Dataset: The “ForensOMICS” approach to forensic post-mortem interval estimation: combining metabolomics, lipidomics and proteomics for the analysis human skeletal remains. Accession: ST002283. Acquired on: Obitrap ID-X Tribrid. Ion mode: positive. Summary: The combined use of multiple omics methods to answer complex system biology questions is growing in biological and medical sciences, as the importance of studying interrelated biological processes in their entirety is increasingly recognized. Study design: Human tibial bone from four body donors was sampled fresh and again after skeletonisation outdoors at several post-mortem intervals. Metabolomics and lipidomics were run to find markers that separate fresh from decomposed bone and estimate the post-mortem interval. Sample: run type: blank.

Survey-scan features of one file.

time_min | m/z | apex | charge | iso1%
2.94 | 909.622 | 2.2e5 | 2 | 136
2.94 | 453.362 | 2.1e5 | - | -
2.94 | 643.519 | 2.1e5 | - | -
2.94 | 681.141 | 2.1e5 | - | -
2.94 | 729.592 | 2.0e5 | - | -
2.94 | 365.347 | 1.9e5 | - | -
2.94 | 629.973 | 1.8e5 | - | -
2.98 | 408.309 | 2.8e5 | 1 | 39
2.98 | 866.597 | 1.8e5 | - | -
2.99 | 772.615 | 5.5e5 | - | -
2.99 | 436.364 | 4.9e5 | - | -
2.99 | 585.442 | 4.8e5 | - | -
2.99 | 805.574 | 4.7e5 | - | -
2.99 | 666.132 | 4.5e5 | - | -
2.99 | 815.077 | 4.1e5 | - | -
2.99 | 422.349 | 3.9e5 | 1 | 26
2.99 | 524.416 | 3.6e5 | - | -
2.99 | 887.609 | 3.4e5 | - | -
2.99 | 695.148 | 3.2e5 | - | -
2.99 | 684.563 | 3.2e5 | - | -
2.99 | 779.049 | 3.1e5 | - | -
2.99 | 690.997 | 3.1e5 | - | -
2.99 | 762.051 | 3.0e5 | - | -
2.99 | 627.102 | 2.9e5 | - | -
2.99 | 727.527 | 2.9e5 | - | -
2.99 | 680.807 | 2.8e5 | - | -
2.99 | 656.454 | 2.8e5 | - | -
2.99 | 430.365 | 2.8e5 | - | -
2.99 | 646.970 | 2.7e5 | - | -
2.99 | 1097.796 | 2.6e5 | - | -
2.99 | 385.380 | 2.6e5 | - | -
2.99 | 783.563 | 2.5e5 | - | -
2.99 | 613.096 | 2.4e5 | - | -
2.99 | 771.552 | 2.4e5 | - | -
2.99 | 746.526 | 2.3e5 | - | -
2.99 | 629.974 | 2.3e5 | - | -
2.99 | 448.840 | 2.2e5 | - | -
2.99 | 602.944 | 2.2e5 | - | -
2.99 | 752.516 | 2.2e5 | - | -
2.99 | 639.475 | 2.2e5 | - | -
2.99 | 485.356 | 2.1e5 | - | -
2.99 | 641.778 | 2.1e5 | 3 | 126
2.99 | 514.377 | 1.9e5 | 2 | 91
2.99 | 504.368 | 1.9e5 | 3 | 98
2.99 | 849.599 | 1.9e5 | - | -
2.99 | 815.579 | 1.8e5 | - | -
2.99 | 465.378 | 1.8e5 | - | -
2.99 | 728.500 | 1.7e5 | - | -
2.99 | 966.694 | 1.7e5 | - | -
3.01 | 612.169 | 1.8e5 | - | -
3.02 | 637.115 | 2.9e5 | - | -
3.02 | 355.071 | 1.9e5 | - | -
3.03 | 641.778 | 1.7e5 | - | -
3.03 | 598.489 | 4.8e5 | 1 | 39
3.03 | 739.537 | 3.9e5 | - | -
3.03 | 655.206 | 3.9e5 | - | -
3.03 | 718.025 | 3.8e5 | 2 | 74
3.03 | 436.400 | 3.6e5 | - | -
3.03 | 633.150 | 3.2e5 | 1 | 51
3.03 | 554.426 | 3.2e5 | - | -
3.03 | 611.168 | 2.7e5 | - | -
3.03 | 616.490 | 2.6e5 | - | -
3.03 | 572.464 | 2.6e5 | - | -
3.03 | 1009.744 | 2.3e5 | - | -
3.03 | 593.158 | 2.2e5 | - | -
3.03 | 514.377 | 1.9e5 | - | -
3.03 | 487.361 | 1.8e5 | - | -
3.03 | 932.138 | 1.8e5 | - | -
3.03 | 578.747 | 1.8e5 | - | -
3.03 | 801.062 | 1.7e5 | - | -
3.03 | 445.121 | 1.9e5 | - | -
3.07 | 525.043 | 2.8e5 | - | -
3.09 | 673.999 | 3.1e5 | - | -
3.09 | 806.243 | 1.9e5 | - | -
3.09 | 727.527 | 1.8e5 | - | -
3.09 | 778.211 | 1.7e5 | 1 | 65
3.10 | 744.584 | 3.9e5 | 1 | 38
3.10 | 923.638 | 3.6e5 | 2 | 115
3.10 | 651.791 | 2.7e5 | - | -
3.10 | 674.501 | 2.2e5 | - | -
3.10 | 740.039 | 2.0e5 | - | -
3.10 | 575.413 | 1.9e5 | - | -
3.10 | 602.474 | 1.9e5 | - | -
3.10 | 408.309 | 2.1e5 | - | -
3.10 | 639.475 | 2.0e5 | - | -
3.13 | 1228.872 | 2.4e5 | - | -
3.13 | 599.492 | 1.7e5 | - | -
3.13 | 701.561 | 1.7e5 | - | -
3.14 | 651.986 | 1.9e5 | - | -
3.14 | 757.037 | 3.1e5 | - | -
3.14 | 534.722 | 2.1e5 | - | -
3.16 | 651.485 | 3.0e5 | - | -
3.17 | 638.973 | 4.6e5 | - | -
3.17 | 598.086 | 3.1e5 | - | -
3.17 | 629.469 | 4.1e5 | 2 | 50
3.20 | 1036.771 | 5.5e5 | - | -
3.20 | 902.127 | 5.4e5 | - | -
3.20 | 778.547 | 5.2e5 | - | -
3.20 | 717.521 | 4.9e5 | - | -
3.20 | 616.960 | 4.8e5 | - | -
3.20 | 598.489 | 4.6e5 | 1 | 32
3.20 | 700.557 | 4.4e5 | - | -
3.20 | 1096.792 | 4.2e5 | - | -
3.20 | 607.458 | 3.4e5 | - | -
3.20 | 656.531 | 3.3e5 | 1 | 46
3.20 | 695.511 | 3.1e5 | - | -
3.20 | 922.667 | 3.0e5 | - | -
3.20 | 668.984 | 2.9e5 | - | -
3.20 | 630.476 | 2.5e5 | - | -
3.20 | 968.165 | 2.5e5 | - | -
3.20 | 1141.822 | 2.3e5 | - | -
3.20 | 965.717 | 2.2e5 | - | -
3.20 | 888.612 | 1.9e5 | - | -
3.20 | 827.588 | 1.8e5 | - | -
3.20 | 621.771 | 5.4e5 | - | -
3.20 | 569.069 | 2.8e5 | - | -
3.21 | 636.446 | 3.3e5 | - | -
3.21 | 467.414 | 2.2e5 | - | -
3.21 | 805.573 | 2.0e5 | - | -
3.21 | 528.438 | 2.0e5 | - | -
3.21 | 607.960 | 1.8e5 | - | -
3.21 | 924.640 | 2.3e5 | - | -
3.25 | 1125.827 | 4.3e5 | - | -
3.29 | 612.505 | 2.4e5 | - | -
3.29 | 423.388 | 2.7e5 | - | -
3.29 | 695.511 | 2.0e5 | - | -
3.31 | 563.431 | 1.8e5 | - | -
3.32 | 680.807 | 2.3e5 | - | -
3.32 | 492.866 | 2.1e5 | - | -
3.32 | 739.536 | 1.9e5 | - | -
3.37 | 568.478 | 2.9e5 | 1 | 45
3.37 | 1228.871 | 2.8e5 | - | -
3.37 | 910.124 | 2.6e5 | - | -
3.37 | 967.664 | 1.8e5 | - | -
3.37 | 865.596 | 3.0e5 | 2 | 112
3.37 | 453.399 | 2.6e5 | - | -
3.37 | 686.541 | 2.6e5 | - | -
3.38 | 621.770 | 5.3e5 | 1 | 28
3.38 | 902.126 | 5.1e5 | - | -
3.38 | 388.255 | 4.6e5 | - | -
3.38 | 570.421 | 4.3e5 | - | -
3.38 | 733.551 | 4.2e5 | 1 | 26
3.38 | 593.089 | 3.9e5 | - | -
3.38 | 964.713 | 3.7e5 | - | -
3.38 | 924.139 | 3.6e5 | - | -
3.38 | 549.062 | 3.5e5 | - | -
3.38 | 480.390 | 3.4e5 | - | -
3.38 | 815.078 | 3.4e5 | - | -
3.38 | 607.764 | 3.3e5 | 3 | 60
3.38 | 541.416 | 3.0e5 | - | -
3.38 | 668.984 | 3.0e5 | - | -
3.38 | 761.546 | 3.0e5 | 2 | 62
3.38 | 844.586 | 2.9e5 | - | -
3.38 | 887.609 | 2.8e5 | - | -
3.38 | 902.628 | 2.7e5 | - | -
3.38 | 739.536 | 2.7e5 | - | -
3.38 | 945.650 | 2.7e5 | 2 | 92
3.38 | 690.997 | 2.6e5 | - | -
3.38 | 539.718 | 2.6e5 | - | -
3.38 | 805.572 | 2.6e5 | 1 | 64
3.38 | 392.338 | 2.6e5 | - | -
3.38 | 1184.845 | 2.5e5 | 1 | 77
3.38 | 379.362 | 2.2e5 | - | -
3.38 | 749.540 | 2.2e5 | - | -
3.38 | 520.333 | 2.1e5 | - | -
3.38 | 630.476 | 2.0e5 | - | -
3.38 | 596.509 | 2.0e5 | - | -
3.38 | 568.442 | 2.0e5 | - | -
3.38 | 514.377 | 1.9e5 | 2 | 79
3.38 | 731.459 | 1.9e5 | - | -
3.38 | 673.999 | 1.8e5 | 2 | 107
3.38 | 578.747 | 1.8e5 | - | -
3.38 | 372.260 | 1.7e5 | - | -
3.38 | 832.635 | 3.5e5 | - | -
3.38 | 760.578 | 3.4e5 | 1 | 49
3.38 | 864.624 | 2.3e5 | - | -
3.38 | 686.505 | 2.1e5 | 1 | 47
3.38 | 773.618 | 2.0e5 | - | -
3.38 | 1213.879 | 3.3e5 | - | -
3.38 | 718.025 | 2.8e5 | - | -
3.38 | 966.694 | 2.3e5 | - | -
3.38 | 828.090 | 2.2e5 | - | -
3.38 | 730.568 | 1.7e5 | - | -
3.38 | 599.492 | 1.7e5 | - | -
3.43 | 666.467 | 1.9e5 | - | -
3.45 | 484.381 | 1.8e5 | - | -
3.50 | 757.036 | 2.5e5 | - | -
3.50 | 1212.876 | 5.2e5 | 1 | 43
3.50 | 1124.823 | 5.0e5 | - | -
3.50 | 578.414 | 4.9e5 | - | -
3.50 | 844.085 | 4.7e5 | 1 | 22
3.50 | 749.038 | 4.7e5 | - | -
3.50 | 791.593 | 4.4e5 | - | -
3.50 | 716.552 | 4.2e5 | - | -
3.50 | 923.638 | 3.5e5 | 2 | 112
3.50 | 1052.766 | 3.2e5 | - | -
3.50 | 744.584 | 3.0e5 | - | -
3.50 | 636.781 | 2.8e5 | - | -
3.50 | 695.511 | 2.7e5 | 2 | 71
3.50 | 849.599 | 2.7e5 | - | -
